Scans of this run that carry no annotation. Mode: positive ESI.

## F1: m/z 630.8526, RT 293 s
# intense, above 25% of base peak
133.085, 349.179, 177.111, 393.206, 437.232, 481.265, 305.152, 243.120, 217.103, 261.127, 195.117, 609.300, 155.068, 608.803, 355.176, 482.258
# moderate, 5-25%
525.287, 613.317, 287.150, 137.059, 142.865, 157.082

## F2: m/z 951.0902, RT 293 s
# intense, above 25% of base peak
174.086, 202.081, 204.083, 126.053, 314.092, 247.134, 313.116, 230.073, 155.069, 157.062, 460.161, 902.414, 331.124, 215.137, 384.201, 720.297, 442.151, 185.054, 388.192, 133.058, 372.171, 120.080

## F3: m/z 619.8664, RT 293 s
# intense, above 25% of base peak
217.101, 539.991, 166.083, 437.234, 133.085, 481.258, 229.153, 558.026, 155.067, 181.048, 111.044, 305.159, 261.129, 187.142, 394.213, 438.244, 170.057, 262.112, 270.101, 313.154, 215.134, 613.331

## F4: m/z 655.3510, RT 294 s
# intense, above 25% of base peak
655.348
# moderate, 5-25%
652.845, 652.338, 133.086, 653.338, 305.156, 349.180, 177.110, 481.257, 653.846
# faint, below 5%
393.206, 217.103, 261.128, 243.124, 437.232, 173.076, 131.069, 287.147, 415.197, 438.249, 277.094, 199.101

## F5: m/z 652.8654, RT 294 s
# intense, above 25% of base peak
133.085, 349.179, 481.260, 437.232, 393.204, 305.158, 261.128, 177.112, 287.142, 217.103, 239.147, 155.072, 375.200, 525.285, 153.051, 199.096
# moderate, 5-25%
175.094, 482.256, 630.830, 331.171, 419.223, 243.121

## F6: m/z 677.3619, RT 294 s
# intense, above 25% of base peak
677.360
# moderate, 5-25%
674.348, 177.111, 133.085, 675.365, 350.128, 438.233, 155.069, 481.255, 263.100, 95.050, 674.857, 437.237, 120.081, 525.291, 305.152, 393.205, 549.271, 229.147, 349.178, 548.252, 199.104

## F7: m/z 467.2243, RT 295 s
# intense, above 25% of base peak
150.057, 281.128, 152.071, 301.154, 282.134, 120.081, 180.066, 344.176, 264.085, 185.068, 318.181, 145.020, 263.073, 122.065, 263.106, 336.133, 450.217
# moderate, 5-25%
173.135, 181.059, 345.176, 446.338, 290.118

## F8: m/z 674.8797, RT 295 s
# intense, above 25% of base peak
133.085, 393.212, 177.112, 525.283, 243.124, 437.230, 482.257, 287.154, 137.060
# moderate, 5-25%
129.102, 199.102, 261.127, 349.181, 131.072, 111.045, 302.149, 132.104, 305.154, 239.147, 134.090, 283.171, 215.137

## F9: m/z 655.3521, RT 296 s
# intense, above 25% of base peak
655.351
# moderate, 5-25%
652.341, 652.843, 653.346, 133.087, 349.179, 653.840, 437.233, 177.110
# faint, below 5%
393.207, 481.262, 217.101, 261.134, 111.046, 120.080, 305.155, 375.198, 212.101, 155.070, 187.106, 482.265, 362.200

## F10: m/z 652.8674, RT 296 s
# intense, above 25% of base peak
133.085, 349.181, 437.233, 261.127, 481.256, 177.112, 305.157, 155.069, 525.285, 111.044
# moderate, 5-25%
287.144, 393.210, 482.225, 175.098, 217.103, 419.222, 243.119, 482.268, 630.832, 351.200, 110.071, 630.338

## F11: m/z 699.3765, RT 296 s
# intense, above 25% of base peak
699.375
# moderate, 5-25%
696.365, 697.365, 696.864, 481.260, 437.240, 525.283, 133.085, 482.267, 697.859, 393.206, 120.085
# faint, below 5%
261.130, 217.105, 215.136, 641.326, 305.159, 569.305, 177.110, 288.132, 394.207, 453.218

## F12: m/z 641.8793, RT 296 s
# intense, above 25% of base peak
344.171, 345.175, 639.328, 393.205, 111.043, 638.329, 133.084, 195.122, 470.257, 349.186, 305.161, 437.234, 481.257, 346.177, 229.154, 261.128, 343.158, 178.111, 469.244, 525.291, 173.081, 113.059

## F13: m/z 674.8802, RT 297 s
# intense, above 25% of base peak
133.085, 177.111, 437.232, 261.128, 349.180, 305.154, 393.205, 525.284, 217.103, 331.171, 481.261, 419.222, 155.071, 287.149, 137.060, 243.122
# moderate, 5-25%
547.269, 521.253, 433.200, 394.212, 173.079, 375.196

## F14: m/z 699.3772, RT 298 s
# intense, above 25% of base peak
699.374, 133.086
# moderate, 5-25%
696.865, 697.370, 696.363, 697.867, 481.267, 437.226, 177.113, 134.090, 155.066, 393.204, 349.181
# faint, below 5%
331.170, 526.292, 131.069, 305.157, 482.263, 477.223, 247.097, 371.219, 173.084

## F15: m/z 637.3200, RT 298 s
# intense, above 25% of base peak
344.170, 343.162
# moderate, 5-25%
637.321, 345.172, 469.255, 512.238, 470.262, 513.239, 298.181, 271.144
# faint, below 5%
633.833, 342.179, 366.214, 157.135, 201.121, 468.243, 634.340, 368.161, 285.112, 144.080, 177.106, 205.098

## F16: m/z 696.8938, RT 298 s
# intense, above 25% of base peak
133.086, 261.131, 305.154, 393.212, 177.110, 569.312, 437.232, 525.286
# moderate, 5-25%
349.176, 641.330, 331.173, 243.122, 283.169, 481.263, 345.154, 375.203, 482.265, 217.101, 137.061, 239.148, 526.280, 371.230

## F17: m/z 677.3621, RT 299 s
# intense, above 25% of base peak
677.360
# moderate, 5-25%
674.352, 674.855, 133.085, 177.111, 675.350
# faint, below 5%
437.233, 481.256, 305.153, 393.202, 349.180, 525.284, 261.127, 287.142, 195.118, 111.043, 321.115, 155.070, 482.260, 199.098, 394.205, 613.334

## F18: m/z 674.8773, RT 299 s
# intense, above 25% of base peak
133.086, 437.232, 177.108, 481.257, 525.284, 305.154, 261.129, 349.181
# moderate, 5-25%
217.106, 243.121, 393.204, 569.316, 221.141, 137.058, 111.047, 173.076, 327.200, 394.210, 653.324, 591.285, 609.298, 507.268

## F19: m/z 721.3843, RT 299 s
# intense, above 25% of base peak
721.385
# moderate, 5-25%
718.380, 133.087, 718.881, 393.210, 719.376, 305.154, 525.285, 261.130, 437.229, 481.258
# faint, below 5%
177.111, 287.145, 719.876, 157.129, 178.113, 609.316, 155.069, 569.317, 570.308, 419.224, 217.103

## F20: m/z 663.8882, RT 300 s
# intense, above 25% of base peak
133.086, 481.257, 437.228, 349.180, 177.111, 393.207, 243.116, 525.288, 111.042, 120.077, 305.152, 371.223, 482.258, 144.077
# moderate, 5-25%
438.235, 239.147, 526.294, 137.064, 613.382, 284.183, 199.091, 287.144

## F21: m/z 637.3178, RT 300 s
# intense, above 25% of base peak
344.171, 343.162
# moderate, 5-25%
345.169, 469.251, 637.325, 512.230, 129.101, 136.073, 513.240, 470.254, 419.206, 194.073, 133.083, 281.109, 215.138, 263.136, 635.345, 177.109, 381.128, 446.128, 633.842, 300.146

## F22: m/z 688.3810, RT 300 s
# intense, above 25% of base peak
261.127, 393.208, 133.084, 177.111, 481.257, 437.235, 349.178, 155.066, 95.050, 287.146, 137.056, 525.282, 305.152, 375.196, 217.102, 243.121, 111.042, 173.078, 239.147, 199.089, 415.192, 593.298

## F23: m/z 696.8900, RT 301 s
# intense, above 25% of base peak
133.085, 261.130, 437.235, 305.152, 177.110, 481.258, 287.147, 525.284, 327.196, 349.181, 393.205
# moderate, 5-25%
155.068, 95.049, 217.104, 199.093, 243.116, 674.339, 175.095, 565.270, 433.205, 131.066, 144.079

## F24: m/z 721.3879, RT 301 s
# intense, above 25% of base peak
721.384
# moderate, 5-25%
718.876, 133.085, 177.109, 718.372, 719.374, 349.176, 481.260, 155.070, 393.203, 305.158, 217.100, 137.059, 287.153, 126.054, 120.082, 437.228, 719.865, 613.339
# faint, below 5%
585.294, 569.311, 321.111

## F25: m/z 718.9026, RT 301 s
# intense, above 25% of base peak
133.084, 525.284, 375.199, 349.177, 437.233, 393.203, 481.259, 331.171, 177.111, 305.152, 261.132, 243.122, 438.230, 287.143, 135.074, 463.251, 239.147, 715.845, 137.056
# moderate, 5-25%
113.060, 183.149, 199.099

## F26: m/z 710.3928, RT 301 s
# intense, above 25% of base peak
481.259, 438.233, 133.086, 393.203, 287.144, 305.154, 195.110, 212.098, 670.387, 460.254, 177.111, 677.862, 437.230, 240.169, 375.199, 482.290, 627.865, 233.126, 525.281, 494.262, 507.282, 349.181

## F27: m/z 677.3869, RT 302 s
# intense, above 25% of base peak
133.085, 177.110, 131.071, 111.045
# moderate, 5-25%
155.068, 199.099, 137.060, 349.180, 243.121, 175.093, 91.048, 157.083, 393.207, 674.347, 151.096, 263.139, 287.147, 195.124, 327.198, 181.084, 217.099, 375.197

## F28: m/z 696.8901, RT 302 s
# intense, above 25% of base peak
133.086, 177.112, 437.230, 481.255, 525.284, 393.204, 243.122, 261.127, 199.095, 305.153, 569.301
# moderate, 5-25%
111.044, 375.201, 349.179, 137.060, 134.087, 217.104, 463.255, 438.237, 287.142, 507.277, 547.263

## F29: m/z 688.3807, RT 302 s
# intense, above 25% of base peak
481.259, 133.085, 437.230, 393.204, 261.130, 569.307, 305.155, 349.179, 525.280, 177.109, 111.044, 287.145, 526.288, 217.105, 144.076, 129.102, 155.067, 188.107, 113.062, 199.092, 565.278, 137.060

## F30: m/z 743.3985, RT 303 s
# intense, above 25% of base peak
743.397
# moderate, 5-25%
740.399, 740.887, 481.257, 133.085, 177.111, 349.179, 741.398
# faint, below 5%
155.072, 437.234, 569.307, 261.129, 525.283, 613.354, 173.077, 305.154, 233.060, 166.088, 393.206, 181.046, 157.082, 678.867

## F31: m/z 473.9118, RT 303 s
# intense, above 25% of base peak
437.224, 305.149, 346.185, 472.245, 277.099, 229.052, 251.076, 393.209, 133.087, 349.178, 182.087, 120.079, 213.095, 217.095, 473.911, 207.051, 95.049, 302.129, 111.042, 215.087, 136.084, 145.018

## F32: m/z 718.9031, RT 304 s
# intense, above 25% of base peak
133.086, 177.111, 481.258, 393.205, 305.156, 437.229, 349.178, 243.122, 137.058, 261.128, 569.303, 525.279
# moderate, 5-25%
175.095, 526.286, 155.068, 375.199, 482.255, 463.244, 226.118, 287.144, 157.085, 438.242

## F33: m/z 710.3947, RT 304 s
# intense, above 25% of base peak
133.085, 305.154, 177.110, 525.284, 437.230, 116.071, 481.258, 393.207, 349.180, 261.129, 195.112, 569.305, 287.144, 331.174, 632.336
# moderate, 5-25%
211.141, 439.231, 633.342, 173.079, 438.233, 155.070, 217.103

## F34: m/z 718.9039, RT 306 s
# intense, above 25% of base peak
133.086, 305.153, 177.112, 437.231, 261.129, 481.257, 525.288, 217.101, 569.310, 349.181, 175.097, 393.206
# moderate, 5-25%
482.261, 195.120, 438.237, 111.042, 155.072, 526.280, 287.143, 243.119, 419.222, 394.217

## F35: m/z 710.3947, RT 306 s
# intense, above 25% of base peak
133.086, 393.207, 481.258, 525.281, 349.179, 177.111, 438.234, 569.309, 437.231, 120.080, 261.131, 287.145, 318.146
# moderate, 5-25%
116.070, 305.158, 343.165, 557.301, 144.081, 175.094, 609.309, 137.059, 195.112

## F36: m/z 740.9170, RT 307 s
# intense, above 25% of base peak
133.086, 481.259, 305.153, 437.233, 177.111, 525.283, 569.309, 393.208, 349.181, 243.120
# moderate, 5-25%
613.341, 570.319, 419.229, 394.208, 287.147, 225.110, 375.199, 155.070, 144.075, 217.104, 131.070, 438.239

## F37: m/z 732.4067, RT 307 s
# intense, above 25% of base peak
133.085, 481.258, 437.233, 349.182, 393.207, 177.111, 111.047, 305.156, 482.264, 525.281, 175.094, 155.072
# moderate, 5-25%
137.060, 199.094, 144.074, 331.171, 375.201, 113.059, 261.127, 569.310, 394.204, 173.077

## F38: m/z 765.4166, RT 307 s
# intense, above 25% of base peak
765.412
# moderate, 5-25%
133.085, 177.111, 155.069, 525.285, 762.407, 763.398, 481.258, 189.120, 763.901, 229.151, 393.208, 221.139, 437.233, 762.900, 349.181, 199.095, 131.072, 137.061, 569.301
# faint, below 5%
130.064, 169.096

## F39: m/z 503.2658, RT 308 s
# intense, above 25% of base peak
437.234, 481.260, 233.066, 501.258, 393.205, 305.159, 277.094, 349.176, 249.036, 501.589, 133.086, 261.127, 375.190, 345.144, 207.051, 435.211, 321.114, 438.231, 344.170, 243.118, 480.247, 89.062

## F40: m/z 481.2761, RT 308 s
# intense, above 25% of base peak
133.087, 177.111, 155.067, 111.042, 137.060, 199.093, 120.084, 102.069, 331.166, 349.178, 208.056
# moderate, 5-25%
117.091, 155.100, 221.134, 437.242, 277.098, 438.247, 113.060, 233.064, 288.067, 305.151, 168.106

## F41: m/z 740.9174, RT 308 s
# intense, above 25% of base peak
133.086, 437.231, 177.110, 481.260
# moderate, 5-25%
525.283, 349.181, 305.155, 155.069, 393.205, 569.312, 261.127, 331.169, 394.201, 613.332, 239.146, 243.120, 217.101, 327.198, 287.145, 526.285, 395.222, 438.242

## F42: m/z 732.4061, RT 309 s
# intense, above 25% of base peak
133.085, 481.257, 349.184, 437.231, 569.307, 199.096, 525.284
# moderate, 5-25%
217.102, 393.201, 177.111, 261.128, 570.302, 375.189, 178.115, 482.259, 305.150, 419.219, 243.119, 111.042, 526.290, 137.060, 113.061

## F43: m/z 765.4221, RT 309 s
# intense, above 25% of base peak
133.086, 762.400, 762.899, 177.110, 763.407, 349.180, 155.067, 481.259, 305.155, 525.278, 243.119, 131.069, 419.227, 438.233, 569.303, 393.208, 763.908, 437.229
# moderate, 5-25%
144.077, 287.145, 134.088, 507.275

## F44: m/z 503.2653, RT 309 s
# intense, above 25% of base peak
437.231, 261.130, 349.179, 133.086, 501.255, 481.254, 305.152, 144.079, 501.590, 321.120, 180.101, 159.089, 177.111, 482.252, 217.102, 453.201, 199.089
# moderate, 5-25%
345.136, 131.069, 111.043, 136.073, 393.207

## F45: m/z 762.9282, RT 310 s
# intense, above 25% of base peak
133.085, 177.111, 481.253, 393.209, 437.231, 525.286, 349.181, 305.154, 613.337, 569.311, 438.231
# moderate, 5-25%
144.075, 375.197, 155.069, 394.211, 111.045, 261.127, 195.120, 635.336, 175.095, 239.147, 482.260

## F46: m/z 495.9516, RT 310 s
# intense, above 25% of base peak
133.084, 177.108, 475.352, 111.044, 184.068, 437.227, 135.071, 155.069, 287.139
# moderate, 5-25%
481.262, 180.099, 124.082, 131.070, 238.102, 261.123, 157.124, 175.098, 138.087, 199.093, 251.082, 137.058, 153.056

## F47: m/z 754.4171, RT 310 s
# intense, above 25% of base peak
133.085, 437.232, 177.111, 481.258, 525.285, 569.305, 393.202, 419.222, 305.153, 349.177, 155.069, 173.078, 199.096, 331.176, 613.332
# moderate, 5-25%
217.104, 261.127, 657.369, 188.098, 482.261, 320.196, 229.154

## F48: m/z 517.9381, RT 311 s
# intense, above 25% of base peak
516.270, 517.938, 481.258, 393.204, 437.232, 145.017, 233.066, 277.093, 515.931, 133.086, 482.257, 189.041, 507.275, 349.178
# moderate, 5-25%
207.052, 261.130, 137.058, 173.076, 222.022, 419.226, 251.080, 435.219

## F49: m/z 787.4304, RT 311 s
# intense, above 25% of base peak
787.423
# moderate, 5-25%
133.085, 784.411, 177.112, 481.255, 155.070, 525.286, 784.917, 437.236, 785.414, 393.202, 287.145, 349.180, 331.172, 773.415
# faint, below 5%
239.149, 217.100, 569.318, 199.096, 438.244, 305.157, 570.309

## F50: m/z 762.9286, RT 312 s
# intense, above 25% of base peak
133.084, 177.111, 137.058, 481.257, 393.203, 437.227
# moderate, 5-25%
569.308, 525.284, 199.089, 243.119, 155.069, 482.257, 111.043, 375.198, 331.170, 349.178, 463.252, 526.291, 657.362, 570.310, 614.335, 261.132

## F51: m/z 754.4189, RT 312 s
# intense, above 25% of base peak
133.085, 481.254, 177.110, 437.229, 349.172, 525.284, 393.209, 261.125, 217.103, 569.311, 614.348, 131.067, 344.187
# moderate, 5-25%
210.113, 375.195, 111.047, 377.146, 657.357, 229.152, 482.267, 287.141, 157.088

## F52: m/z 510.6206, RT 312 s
# intense, above 25% of base peak
133.085, 481.252, 137.058, 155.070, 177.111, 437.232
# moderate, 5-25%
207.050, 414.335, 111.044, 221.131, 261.129, 393.205, 195.123, 99.043, 305.156, 199.092, 95.052, 144.078, 91.047, 233.072, 371.226, 206.080

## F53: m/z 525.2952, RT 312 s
# intense, above 25% of base peak
133.085, 437.231, 393.206, 481.256, 217.101, 349.180, 261.126, 350.184, 401.194, 482.261, 227.101, 177.110
# moderate, 5-25%
144.075, 249.118, 321.118, 287.149, 117.090, 445.714, 124.082, 511.765, 243.119, 265.137

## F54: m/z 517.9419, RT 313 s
# intense, above 25% of base peak
437.227, 481.255, 393.203, 177.110, 133.086, 305.156, 349.183, 144.075, 111.044, 483.270, 137.055, 175.092, 233.069, 155.071, 516.263, 217.103, 438.241, 173.073
# moderate, 5-25%
409.169, 503.239, 515.933, 136.071

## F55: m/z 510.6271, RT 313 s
# intense, above 25% of base peak
133.086, 155.069, 177.111, 102.066
# moderate, 5-25%
131.072, 111.045, 239.141, 393.207, 438.715, 137.058, 91.047, 481.254, 243.123, 127.042, 189.040, 178.113, 201.132, 357.192, 195.123, 219.073, 95.051, 114.064

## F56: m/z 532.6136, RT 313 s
# intense, above 25% of base peak
437.231, 393.204, 481.258, 532.610, 530.603, 530.935, 233.066, 525.280, 133.084, 305.154, 419.235, 349.180, 287.146, 251.077, 217.103, 177.110, 514.265, 277.092, 199.096, 293.063, 448.247, 207.049

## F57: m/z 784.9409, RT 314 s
# intense, above 25% of base peak
133.084, 177.112, 525.285, 437.229, 349.180, 481.259, 375.195, 569.306, 305.150, 393.198, 137.060, 613.336, 155.068, 131.069
# moderate, 5-25%
287.147, 371.172, 166.091, 156.070, 175.097, 331.164, 507.273, 195.123

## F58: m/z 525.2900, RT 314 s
# intense, above 25% of base peak
133.085, 177.112, 111.044, 155.069, 261.125, 481.257, 393.205, 437.231, 137.057, 239.144, 349.177, 229.149, 305.158, 438.232, 480.238, 95.049, 238.094, 217.103
# moderate, 5-25%
113.058, 178.117, 153.086, 213.117

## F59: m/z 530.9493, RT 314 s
# intense, above 25% of base peak
393.204, 481.254, 305.152, 525.277, 133.086, 437.230, 177.106, 233.067, 349.176, 287.145, 261.126, 482.265, 277.096, 155.068, 95.048, 251.080, 526.285, 109.067, 272.168, 365.146, 137.057, 321.124

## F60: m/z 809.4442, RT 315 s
# intense, above 25% of base peak
809.440
# moderate, 5-25%
133.085, 806.940, 177.112, 806.433, 481.259, 525.287, 437.232
# faint, below 5%
283.171, 393.206, 287.142, 807.436, 613.333, 261.126, 419.222, 569.316, 349.178, 131.073, 134.094, 175.093, 507.273, 807.940

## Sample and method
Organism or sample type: Homo sapiens
Mass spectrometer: maXis
Study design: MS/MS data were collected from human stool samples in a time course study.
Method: maXis instrument, MS/MS
Material: stool
Study: Human Stool Study from Human Stool
